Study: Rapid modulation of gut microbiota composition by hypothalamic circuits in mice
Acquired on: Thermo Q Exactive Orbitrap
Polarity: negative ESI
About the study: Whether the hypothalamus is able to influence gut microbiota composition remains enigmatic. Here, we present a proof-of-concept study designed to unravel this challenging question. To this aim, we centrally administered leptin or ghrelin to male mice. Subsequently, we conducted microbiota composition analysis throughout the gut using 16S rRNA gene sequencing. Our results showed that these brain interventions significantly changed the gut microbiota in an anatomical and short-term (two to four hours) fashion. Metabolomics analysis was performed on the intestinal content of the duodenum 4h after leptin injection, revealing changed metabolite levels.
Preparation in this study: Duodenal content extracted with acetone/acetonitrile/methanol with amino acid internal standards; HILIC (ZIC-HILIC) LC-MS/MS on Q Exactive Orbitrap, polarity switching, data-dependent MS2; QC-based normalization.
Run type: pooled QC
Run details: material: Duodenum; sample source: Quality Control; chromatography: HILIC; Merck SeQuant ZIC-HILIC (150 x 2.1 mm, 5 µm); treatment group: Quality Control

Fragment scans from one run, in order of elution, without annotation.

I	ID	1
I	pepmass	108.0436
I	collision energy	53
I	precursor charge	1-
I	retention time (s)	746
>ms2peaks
63.962|100
108.044|95
77.029|92
61.988|85
75.013|77
105.136|31
62.055|29
$$$$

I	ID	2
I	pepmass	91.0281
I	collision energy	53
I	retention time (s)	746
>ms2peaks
61.308|100
63.058|96
$$$$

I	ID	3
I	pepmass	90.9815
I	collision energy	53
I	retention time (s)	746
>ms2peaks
69.926|100
$$$$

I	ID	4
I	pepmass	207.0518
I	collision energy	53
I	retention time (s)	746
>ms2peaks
91.993|100
91.988|81
76.989|41
61.911|38
$$$$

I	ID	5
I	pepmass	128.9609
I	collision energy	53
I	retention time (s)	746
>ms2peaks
84.944|100
86.163|34
82.926|31
$$$$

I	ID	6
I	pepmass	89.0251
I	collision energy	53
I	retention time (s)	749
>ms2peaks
89.025|100
71.014|3
86.175|3
53.596|3
$$$$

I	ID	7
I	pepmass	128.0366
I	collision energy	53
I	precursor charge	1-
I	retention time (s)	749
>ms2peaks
128.037|100
91.989|6
91.994|5
66.907|5
$$$$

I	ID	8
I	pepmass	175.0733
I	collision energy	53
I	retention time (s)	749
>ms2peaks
88.041|100
145.063|68
91.992|31
74.036|23
119.874|22
138.070|22
$$$$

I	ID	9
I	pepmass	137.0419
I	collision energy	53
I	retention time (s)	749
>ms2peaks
92.048|100
91.991|71
93.035|58
137.042|41
73.024|34
65.951|31
$$$$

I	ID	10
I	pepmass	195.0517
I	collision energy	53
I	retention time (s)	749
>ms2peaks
75.009|100
195.053|61
91.993|60
91.988|48
115.136|35
86.955|32
$$$$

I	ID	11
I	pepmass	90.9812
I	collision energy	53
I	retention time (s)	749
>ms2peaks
71.492|100
74.514|98
86.521|88
74.277|87
$$$$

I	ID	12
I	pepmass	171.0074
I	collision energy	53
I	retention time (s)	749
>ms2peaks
78.959|100
134.238|7
91.992|6
122.768|6
73.179|6
81.508|6
56.938|5
60.579|5
64.248|5
$$$$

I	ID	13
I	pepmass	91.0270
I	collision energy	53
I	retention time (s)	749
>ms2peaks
59.214|100
58.384|93
70.452|92
87.688|91
$$$$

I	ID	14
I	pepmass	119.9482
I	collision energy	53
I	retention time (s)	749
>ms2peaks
61.988|100
91.990|22
110.927|19
116.952|17
$$$$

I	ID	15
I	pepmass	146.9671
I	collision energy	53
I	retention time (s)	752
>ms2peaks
61.988|100
$$$$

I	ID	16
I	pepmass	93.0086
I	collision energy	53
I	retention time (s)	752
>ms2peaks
93.010|100
85.696|69
64.623|68
75.499|63
$$$$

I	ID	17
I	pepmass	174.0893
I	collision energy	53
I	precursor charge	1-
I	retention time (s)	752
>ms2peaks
131.084|100
61.988|28
109.565|6
75.104|6
156.417|6
52.516|5
50.086|5
50.258|5
$$$$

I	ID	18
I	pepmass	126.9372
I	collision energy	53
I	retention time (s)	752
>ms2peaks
82.946|100
83.294|17
64.096|17
99.672|16
55.091|15
$$$$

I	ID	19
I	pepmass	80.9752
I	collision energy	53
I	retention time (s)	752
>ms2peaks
75.493|100
67.113|99
$$$$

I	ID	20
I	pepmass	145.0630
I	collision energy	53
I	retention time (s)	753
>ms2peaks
91.990|100
69.786|26
103.421|25
112.688|23
108.913|23
105.317|22
64.295|22
60.236|20
53.664|19
50.701|18
$$$$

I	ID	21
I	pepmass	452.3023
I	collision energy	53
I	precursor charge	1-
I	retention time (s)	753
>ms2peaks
91.993|100
275.893|30
207.253|29
219.914|26
140.935|24
57.967|23
$$$$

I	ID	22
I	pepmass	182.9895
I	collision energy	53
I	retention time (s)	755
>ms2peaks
68.996|100
112.987|25
$$$$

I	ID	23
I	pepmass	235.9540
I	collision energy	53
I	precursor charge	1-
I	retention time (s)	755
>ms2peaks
61.988|100
91.991|4
103.698|4
57.406|3
65.838|3
51.644|3
54.012|3
$$$$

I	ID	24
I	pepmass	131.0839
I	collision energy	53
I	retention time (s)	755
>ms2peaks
131.084|100
91.993|55
114.020|42
54.042|30
119.924|29
59.045|28
$$$$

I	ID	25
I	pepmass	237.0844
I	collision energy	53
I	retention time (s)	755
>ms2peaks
61.988|100
91.990|9
160.101|5
74.976|4
55.966|4
50.018|3
50.020|3
$$$$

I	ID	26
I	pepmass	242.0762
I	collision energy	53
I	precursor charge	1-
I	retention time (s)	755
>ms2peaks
131.084|100
134.835|15
91.993|14
53.439|14
65.738|13
60.871|12
50.302|12
$$$$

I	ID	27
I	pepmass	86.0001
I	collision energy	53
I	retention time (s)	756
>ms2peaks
86.000|100
78.907|18
82.100|18
83.086|14
$$$$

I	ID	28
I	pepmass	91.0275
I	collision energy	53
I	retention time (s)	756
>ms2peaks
54.467|100
51.969|98
$$$$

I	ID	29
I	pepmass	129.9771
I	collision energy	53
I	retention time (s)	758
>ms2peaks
61.988|100
91.991|11
88.041|8
62.072|5
97.096|5
$$$$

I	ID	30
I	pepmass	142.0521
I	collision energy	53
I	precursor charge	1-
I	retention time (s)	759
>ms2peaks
91.990|100
108.149|95
128.013|92
62.064|87
$$$$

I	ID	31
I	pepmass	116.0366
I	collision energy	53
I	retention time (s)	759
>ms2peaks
91.535|100
91.755|96
55.974|96
112.239|91
51.008|75
$$$$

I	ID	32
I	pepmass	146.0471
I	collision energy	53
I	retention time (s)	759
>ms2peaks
91.993|100
102.058|99
112.277|88
59.135|79
97.363|75
55.858|69
53.111|69
53.844|67
$$$$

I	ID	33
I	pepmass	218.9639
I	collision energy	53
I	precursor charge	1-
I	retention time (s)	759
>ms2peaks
154.949|100
172.959|16
201.134|15
68.996|14
$$$$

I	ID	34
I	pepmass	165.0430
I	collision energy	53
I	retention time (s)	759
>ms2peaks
91.990|100
106.729|83
102.674|81
106.895|78
$$$$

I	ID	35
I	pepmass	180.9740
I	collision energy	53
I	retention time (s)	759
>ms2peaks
139.968|100
60.108|86
79.958|86
122.234|85
54.348|82
82.064|76
65.433|75
152.506|72
52.287|72
$$$$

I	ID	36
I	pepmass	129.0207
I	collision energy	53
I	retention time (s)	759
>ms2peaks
84.944|100
79.441|58
94.196|48
104.767|44
67.310|44
69.563|41
65.902|41
63.814|40
$$$$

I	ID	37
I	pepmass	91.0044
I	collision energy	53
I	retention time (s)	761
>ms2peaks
76.519|100
$$$$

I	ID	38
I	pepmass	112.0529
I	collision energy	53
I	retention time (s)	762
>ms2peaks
112.053|100
109.021|5
64.008|5
58.922|4
$$$$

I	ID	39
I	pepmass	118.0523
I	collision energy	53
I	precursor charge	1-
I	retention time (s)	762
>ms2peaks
74.025|100
72.009|55
91.990|45
118.052|42
91.994|30
$$$$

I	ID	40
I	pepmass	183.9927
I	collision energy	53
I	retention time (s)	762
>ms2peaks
68.996|100
69.999|39
113.990|22
112.987|17
91.992|13
63.042|10
$$$$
